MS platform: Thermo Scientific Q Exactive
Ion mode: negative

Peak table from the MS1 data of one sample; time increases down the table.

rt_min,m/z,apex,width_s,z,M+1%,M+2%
16.27,156.999,1.0e5,36,-,-,-
16.27,434.865,5.8e4,21,-,-,-
16.27,194.937,5.5e4,34,-,-,-
16.28,216.929,4.2e5,44,-,-,-
16.30,292.924,1.0e5,36,-,-,-
16.30,95.010,9.1e4,9,-,-,-
16.30,141.070,6.2e4,9,-,-,-
16.30,130.135,4.8e4,9,-,-,-
16.30,155.063,3.9e4,9,-,-,-
16.31,334.880,8.1e4,32,-,-,-
16.32,176.936,3.4e5,39,-,-,-
16.32,314.906,1.6e5,40,-,-,-
16.32,356.862,7.9e4,39,-,-,-
16.32,396.855,5.2e4,43,-,-,-
16.32,158.925,5.0e4,39,-,-,-
16.33,98.974,1.4e5,56,-,-,-
16.34,156.999,1.1e5,5,-,-,-
16.34,88.998,3.4e4,51,-,-,-
16.36,159.965,1.4e5,44,-,-,-
16.36,94.951,9.4e4,5,-,-,-
16.37,78.936,8.7e4,5,-,-,-
16.37,454.839,5.0e4,33,-,-,-
16.39,97.000,2.1e5,2,-,-,-
16.39,236.903,1.8e5,35,-,-,-
16.40,122.025,3.9e4,5,-,-,-
16.40,296.870,3.5e4,33,-,-,-
16.41,96.939,2.5e5,3,-,-,-
16.43,156.999,1.1e5,5,-,-,-
16.43,78.937,8.2e4,4,-,-,-
16.44,94.951,9.3e4,6,-,-,-
16.45,178.884,1.3e5,36,-,-,-
16.45,412.883,6.9e4,33,-,-,-
16.45,116.035,5.3e4,11,-,-,-
16.45,394.847,4.0e4,32,-,-,-
16.46,235.913,3.4e4,41,-,-,-
16.47,174.937,6.4e4,33,-,-,-
16.47,278.950,4.3e4,37,-,-,-
16.48,78.981,8.2e4,10,-,-,-
16.48,270.926,5.3e4,33,-,-,-
16.48,176.944,4.1e4,42,-,-,-
16.49,97.000,2.5e5,5,-,-,-
16.49,312.892,1.2e5,35,-,-,-
16.49,175.947,6.1e4,34,-,-,-
16.49,141.071,5.9e4,10,-,-,-
16.49,130.135,5.0e4,10,-,-,-
16.49,294.906,4.7e4,47,-,-,-
16.49,155.064,4.5e4,9,-,-,-
16.49,272.924,3.8e4,33,-,-,-
16.49,332.891,3.6e4,28,-,-,-
16.50,198.983,7.6e4,45,-,-,-
16.50,275.872,5.0e4,33,-,-,-
16.50,374.847,4.3e4,26,-,-,-
16.50,252.915,3.4e4,30,-,-,-
16.51,274.873,3.5e5,35,-,-,-
16.51,314.881,2.2e5,32,-,-,-
16.51,97.000,2.0e5,4,-,-,-
16.51,352.850,1.0e5,33,-,-,-
16.51,95.010,8.5e4,2,-,-,-
16.51,358.887,5.2e4,35,-,-,-
16.52,198.893,3.4e4,37,-,-,-
16.53,96.939,2.3e5,4,-,-,-
16.53,156.936,4.6e4,36,-,-,-
16.53,122.025,3.6e4,17,-,-,-
16.54,78.937,7.6e4,9,-,-,-
16.54,98.956,4.9e4,36,-,-,-
16.56,234.914,3.8e5,39,-,-,-
16.56,78.981,7.7e4,4,-,-,-
16.56,196.905,5.5e4,23,-,-,-
16.56,253.924,4.2e4,38,-,-,-
16.56,280.910,3.4e4,35,-,-,-
16.57,116.035,5.6e4,10,-,-,-
16.58,197.895,1.3e5,37,1,12,-
16.58,95.976,9.1e4,39,-,-,-
16.59,194.901,6.2e4,32,-,-,-
16.59,200.943,5.0e4,43,-,-,-
16.61,95.010,1.0e5,3,-,-,-
16.62,86.000,2.0e5,110,-,-,-
16.62,94.951,1.2e5,5,-,-,-
16.62,78.936,8.0e4,5,-,-,-
16.64,252.924,3.9e5,39,-,-,-
16.64,273.883,1.7e5,24,-,-,-
16.64,348.913,8.5e4,34,-,-,-
16.64,128.045,5.3e4,309,-,-,-
16.65,97.000,2.4e5,17,-,-,-
16.65,330.902,1.5e5,33,-,-,-
16.65,350.861,1.3e5,20,-,-,-
16.65,95.010,1.2e5,10,-,-,-
16.65,180.042,4.4e4,205,-,-,-
16.65,278.921,3.7e4,40,-,-,-
16.65,356.898,3.6e4,23,-,-,-
16.65,426.890,3.4e4,28,-,-,-
16.66,141.070,6.1e4,5,-,-,-
16.66,130.134,4.7e4,5,-,-,-
16.67,192.911,1.7e5,43,-,-,-
16.67,274.880,5.3e4,27,-,-,-
16.67,116.035,5.3e4,13,-,-,-
16.67,372.971,3.7e4,27,-,-,-
16.68,140.963,5.9e4,4,-,-,-
16.68,314.931,5.8e4,36,-,-,-
16.68,154.940,5.2e4,4,-,-,-
16.68,270.889,4.8e4,26,-,-,-
16.68,148.973,3.9e4,38,-,-,-
16.68,351.861,3.5e4,18,-,-,-
16.70,138.971,3.9e4,65,-,-,-
16.72,78.981,7.0e4,11,-,-,-
16.72,167.983,5.6e4,60,-,-,-
16.73,156.001,2.3e5,207,-,-,-
16.74,141.071,5.9e4,5,-,-,-
16.74,155.063,5.0e4,10,-,-,-
16.74,130.135,4.4e4,5,-,-,-
16.74,352.862,4.0e4,6,-,-,-
16.75,313.931,6.9e4,5,-,-,-
16.75,107.036,4.5e4,10,-,-,-
16.75,157.976,3.6e4,10,-,-,-
16.76,278.001,6.2e4,7,-,-,-
16.76,145.098,5.3e4,53,-,-,-
16.77,156.998,1.5e5,21,-,-,-
16.77,156.005,1.0e5,60,-,-,-
16.78,121.014,6.6e4,43,-,-,-
16.79,146.966,3.0e5,5,-,-,-
16.79,96.985,6.6e4,16,-,-,-
16.80,192.958,1.8e5,4,-,-,-
16.81,96.939,2.0e5,10,-,-,-
16.81,130.061,1.7e5,299,-,-,-
16.81,137.036,6.6e4,324,-,-,-
16.82,94.951,1.3e5,14,-,-,-
16.82,157.052,1.2e5,4,-,-,-
16.83,157.055,1.7e5,3,-,-,-
16.84,95.980,4.1e5,202,-,-,-
16.84,96.977,2.6e5,188,-,-,-
16.84,97.000,1.7e5,3,-,-,-
16.85,232.903,1.7e5,15,-,-,-
16.85,428.857,4.1e4,8,-,-,-
16.86,162.940,2.6e5,14,-,-,-
16.86,155.063,5.0e4,17,-,-,-
16.87,95.010,1.3e5,4,-,-,-
16.87,96.985,7.3e4,13,-,-,-
16.87,78.981,6.3e4,6,-,-,-
16.87,155.064,5.3e4,9,-,-,-
16.87,134.926,4.5e4,11,-,-,-
16.87,168.981,3.6e4,57,-,-,-
16.88,116.960,2.6e5,12,-,-,-
16.88,157.006,8.0e4,31,-,-,-
16.88,95.986,7.4e4,10,-,-,-
16.88,271.999,7.0e4,25,-,-,-
16.89,270.003,1.5e5,28,-,-,-
16.89,196.945,1.0e5,12,-,-,-
16.89,216.994,7.5e4,12,-,-,-
16.89,161.945,5.9e4,11,-,-,-
16.89,159.973,5.1e4,11,-,-,-
16.89,174.955,4.3e4,39,-,-,-
16.89,292.828,4.2e4,8,-,-,-
16.89,270.849,3.7e4,7,-,-,-
16.90,298.862,5.2e4,6,-,-,-
16.90,117.955,3.7e4,11,-,-,-
16.90,274.904,3.4e4,6,-,-,-
16.91,160.949,3.7e5,10,-,-,-
16.91,252.893,2.4e5,7,-,-,-
16.91,97.000,1.5e5,4,-,-,-
16.91,330.880,1.4e5,11,-,-,-
16.91,238.859,1.3e5,7,-,-,-
16.91,334.839,1.1e5,7,-,-,-
16.91,116.035,5.5e4,11,-,-,-
16.91,150.947,5.0e4,10,-,-,-
16.91,336.818,4.5e4,7,-,-,-
16.91,130.041,3.8e4,8,-,-,-
16.91,193.957,3.4e4,10,-,-,-
16.92,292.924,1.7e5,9,-,-,-
16.92,230.914,1.3e5,8,-,-,-
16.92,196.926,1.2e5,9,-,-,-
16.92,270.935,7.6e4,10,-,-,-
16.92,296.901,7.4e4,6,-,-,-
16.92,99.047,5.5e4,224,-,-,-
16.92,365.052,4.1e4,21,-,-,-
16.92,72.969,3.9e4,10,-,-,-
16.92,214.956,3.7e4,6,-,-,-
16.92,298.881,3.6e4,5,-,-,-
16.92,258.945,3.5e4,6,-,-,-
16.92,368.912,3.4e4,6,-,-,-
16.93,294.903,3.3e5,14,-,-,-
16.93,212.957,2.6e5,9,-,-,-
16.93,256.947,2.2e5,6,-,-,-
16.93,296.882,1.2e5,7,-,-,-
16.93,139.976,7.1e4,12,-,-,-
16.93,198.905,3.8e4,8,-,-,-
16.94,142.975,4.1e5,13,-,-,-
16.94,290.935,1.1e5,8,-,-,-
16.94,412.883,4.1e4,7,-,-,-
16.94,330.957,3.7e4,11,-,-,-
16.95,276.854,1.3e5,6,-,-,-
16.95,160.968,9.0e4,12,-,-,-
16.95,378.886,6.6e4,6,-,-,-
16.95,130.135,4.6e4,9,-,-,-
16.95,184.092,4.2e4,46,-,-,-
16.95,91.030,4.0e4,4,-,-,-
16.95,182.931,3.5e4,5,-,-,-
16.95,89.051,3.4e4,18,-,-,-
16.96,194.908,1.8e5,6,-,-,-
16.96,98.974,1.0e5,7,-,-,-
16.96,116.978,8.5e4,13,-,-,-
16.96,198.963,7.1e4,8,-,-,-
16.96,320.863,5.8e4,5,-,-,-
16.96,358.857,5.7e4,6,-,-,-
16.96,358.800,4.4e4,5,-,-,-
16.96,87.020,4.2e4,9,-,-,-
16.96,278.852,3.5e4,4,-,-,-
16.97,318.864,2.7e5,6,-,-,-
16.97,314.906,2.7e5,7,-,-,-
16.97,238.917,1.3e5,6,-,-,-
16.97,342.826,1.1e5,5,-,-,-
16.97,282.888,7.2e4,5,-,-,-
16.97,320.844,5.5e4,6,-,-,-
16.97,272.895,5.4e4,6,-,-,-
16.97,132.946,4.9e4,13,-,-,-
16.97,256.864,4.8e4,4,-,-,-
16.97,254.875,4.3e4,4,-,-,-
16.97,388.852,3.6e4,4,-,-,-
16.98,95.011,8.8e4,3,-,-,-
16.98,143.970,8.4e4,13,-,-,-
16.98,304.870,6.5e4,5,-,-,-
16.98,312.917,5.2e4,4,-,-,-
16.98,159.009,4.0e4,3,-,-,-
16.98,270.906,3.4e4,2,-,-,-
16.99,274.961,1.2e5,9,-,-,-
16.99,222.885,1.2e5,5,-,-,-
16.99,118.952,5.2e4,8,-,-,-
16.99,137.028,4.1e4,35,-,-,-
16.99,157.986,3.8e4,10,-,-,-
16.99,364.891,3.5e4,2,-,-,-
17.00,276.950,3.5e5,8,-,-,-
17.00,157.054,3.5e5,3,-,-,-
17.00,260.880,3.2e5,6,-,-,-
17.00,240.973,2.6e5,7,-,-,-
17.00,216.929,2.0e5,8,-,-,-
17.00,214.940,1.9e5,8,-,-,-
17.00,326.852,1.8e5,5,-,-,-
17.00,180.952,1.4e5,8,-,-,-
17.00,320.920,8.1e4,5,-,-,-
17.00,304.889,8.0e4,5,-,-,-
17.00,374.927,6.9e4,5,-,-,-
17.00,240.890,6.1e4,6,-,-,-
17.00,402.847,5.8e4,5,-,-,-
17.00,336.888,5.6e4,6,-,-,-
17.00,154.940,5.6e4,7,-,-,-
17.00,94.030,5.2e4,313,-,-,-
17.00,266.914,4.8e4,5,-,-,-
17.00,424.829,3.8e4,2,-,-,-
17.00,143.978,3.6e4,6,-,-,-
17.00,160.993,3.5e4,9,-,-,-
17.01,336.971,3.5e5,8,-,-,-
17.01,342.883,2.0e5,6,-,-,-
17.01,280.908,1.7e5,6,-,-,-
17.01,264.934,1.7e5,5,-,-,-
17.01,362.912,1.2e5,5,-,-,-
17.01,396.909,1.1e5,6,-,-,-
17.01,358.953,1.0e5,6,-,-,-
17.01,366.844,8.0e4,4,-,-,-
17.01,288.896,7.4e4,7,-,-,-
17.01,296.959,7.2e4,7,-,-,-
17.01,99.047,7.0e4,5,-,-,-
17.01,206.911,7.0e4,5,-,-,-
17.01,478.912,7.0e4,6,-,-,-
17.01,254.932,5.1e4,5,-,-,-
17.01,136.962,4.5e4,6,-,-,-
17.01,180.038,4.1e4,191,-,-,-
17.01,432.816,3.9e4,3,-,-,-
17.01,145.087,3.8e4,9,-,-,-
17.02,294.961,4.2e5,7,-,-,-
17.02,256.921,1.4e5,6,-,-,-
17.02,97.000,1.4e5,6,-,-,-
17.02,198.981,1.2e5,7,-,-,-
17.02,288.915,1.0e5,6,-,-,-
17.02,386.873,9.6e4,3,-,-,-
17.02,82.030,9.3e4,50,-,-,-
17.02,322.893,9.0e4,5,-,-,-
17.02,121.014,6.5e4,10,-,-,-
17.02,338.969,6.5e4,6,-,-,-
17.02,114.936,4.7e4,4,-,-,-
17.02,284.898,4.7e4,3,-,-,-
17.02,136.017,4.5e4,40,-,-,-
17.02,386.892,4.5e4,4,-,-,-
17.03,384.894,3.2e5,5,-,-,-
17.03,310.878,3.0e5,6,-,-,-
17.03,466.897,2.3e5,6,-,-,-
17.03,198.966,1.5e5,9,-,-,-
17.03,370.899,1.4e5,4,-,-,-
17.03,136.991,1.3e5,57,-,-,-
17.03,350.870,1.3e5,4,-,-,-
17.03,362.931,1.2e5,6,-,-,-
17.03,424.886,1.2e5,4,-,-,-
17.03,490.858,9.5e4,4,-,-,-
17.03,506.889,9.5e4,4,-,-,-
17.03,416.842,8.8e4,3,-,-,-
17.03,296.943,8.5e4,7,-,-,-
17.03,468.876,8.1e4,5,-,-,-
17.03,197.987,7.7e4,7,-,-,-
17.03,248.940,5.8e4,5,-,-,-
17.03,246.904,4.5e4,4,-,-,-
17.03,400.925,3.3e5,6,-,-,-
17.03,408.912,2.9e5,7,-,-,-
17.03,392.881,2.7e5,6,-,-,-
17.03,418.974,2.5e5,8,-,-,-
17.03,346.938,2.2e5,7,-,-,-
17.03,462.938,1.9e5,11,-,-,-
17.03,548.899,1.7e5,7,-,-,-
17.03,320.914,1.4e5,7,-,-,-
17.03,408.855,1.2e5,5,-,-,-
17.03,482.871,9.9e4,8,-,-,-
17.03,260.937,9.4e4,5,-,-,-
17.03,540.970,9.4e4,8,-,-,-
17.03,254.961,9.0e4,8,-,-,-
17.03,141.040,8.9e4,3,-,-,-
17.03,378.962,8.1e4,4,-,-,-
17.03,432.873,7.4e4,4,-,-,-
17.03,165.050,7.2e4,3,-,-,-
17.03,386.949,6.9e4,8,-,-,-
17.03,224.916,6.5e4,4,-,-,-
17.03,348.917,5.8e4,3,-,-,-
17.03,356.964,5.8e4,7,-,-,-
17.03,176.044,5.7e4,6,-,-,-
17.03,202.953,5.1e4,5,-,-,-
17.03,300.930,5.0e4,5,-,-,-
17.03,264.908,4.7e4,3,-,-,-
17.04,380.935,3.2e5,10,-,-,-
17.04,458.967,2.7e5,7,-,-,-
17.04,134.973,2.4e5,10,-,-,-
17.04,201.020,2.2e5,13,-,-,-
17.04,334.896,1.7e5,13,-,-,-
17.04,564.931,1.7e5,7,-,-,-
17.04,400.868,1.3e5,10,-,-,-
17.04,526.918,8.9e4,5,-,-,-
17.04,138.971,7.3e4,3,-,-,-
17.04,444.915,7.2e4,5,-,-,-
17.04,454.881,7.0e4,5,-,-,-
17.04,346.962,4.5e4,4,-,-,-
17.05,240.947,2.2e5,10,-,-,-
17.05,268.924,2.2e5,9,-,-,-
17.05,474.884,1.8e5,6,-,-,-
17.05,158.939,1.4e5,3,-,-,-
17.05,194.906,1.4e5,3,-,-,-
17.05,177.983,1.0e5,9,-,-,-
17.05,130.040,9.0e4,6,-,-,-
17.05,182.989,8.8e4,7,-,-,-
17.05,452.921,4.6e4,5,-,-,-
17.06,144.975,3.9e5,11,-,-,-
17.06,223.128,2.8e5,3,-,-,-
17.06,156.929,2.8e5,5,-,-,-
17.06,98.975,2.6e5,3,-,-,-
17.06,346.957,2.4e5,9,-,-,-
17.06,99.038,2.2e5,6,-,-,-
17.06,180.933,2.2e5,5,-,-,-
17.06,482.928,2.1e5,8,-,-,-
17.06,131.083,2.0e5,14,-,-,-
17.06,181.088,1.6e5,3,-,-,-
17.06,452.902,1.5e5,6,-,-,-
17.06,416.899,1.5e5,7,-,-,-
17.06,142.075,1.4e5,3,-,-,-
17.06,246.859,1.1e5,6,-,-,-
17.06,206.950,1.0e5,7,-,-,-
17.06,272.922,9.7e4,7,-,-,-
17.06,534.905,9.5e4,7,-,-,-
17.06,164.978,9.4e4,6,-,-,-
17.06,484.920,9.0e4,4,-,-,-
17.06,498.845,6.2e4,6,-,-,-
17.06,261.979,6.2e4,7,-,-,-
17.07,244.963,4.1e5,10,-,-,-
17.07,490.915,2.1e5,8,-,-,-
17.07,330.964,2.1e5,9,-,-,-
17.07,402.917,1.3e5,7,-,-,-
17.07,580.848,6.2e4,3,-,-,-
17.08,304.940,3.7e5,12,-,-,-
17.08,101.981,2.9e5,5,-,-,-
17.08,322.996,2.6e5,13,-,-,-
17.08,556.887,1.7e5,8,-,-,-
17.08,646.935,1.0e5,2,-,-,-
17.08,498.902,9.1e4,10,-,-,-
17.08,145.051,5.4e4,6,-,-,-
17.09,500.978,2.4e5,5,-,-,-
17.09,205.974,2.3e5,8,-,-,-
17.09,345.962,2.1e5,10,-,-,-
17.09,572.918,1.9e5,7,-,-,-
17.09,157.087,1.8e5,316,-,-,-
17.09,564.875,1.2e5,7,-,-,-
17.09,174.955,1.1e5,5,-,-,-
17.09,451.926,7.7e4,5,-,-,-
17.09,438.907,6.7e4,5,-,-,-
17.09,93.046,5.8e4,3,-,-,-
17.10,376.907,3.4e5,10,-,-,-
17.10,509.968,2.3e5,11,-,-,-
17.10,436.928,2.0e5,10,-,-,-
17.10,232.979,1.9e5,7,-,-,-
17.10,591.972,1.8e5,12,-,-,-
17.10,443.996,1.8e5,8,-,-,-
17.10,638.890,1.7e5,6,-,-,-
17.10,329.980,1.6e5,11,-,-,-
17.10,232.925,1.4e5,6,-,-,-
17.10,354.925,1.4e5,8,-,-,-
17.10,428.941,1.3e5,8,-,-,-
17.10,306.919,1.2e5,8,-,-,-
17.10,236.065,1.1e5,8,-,-,-
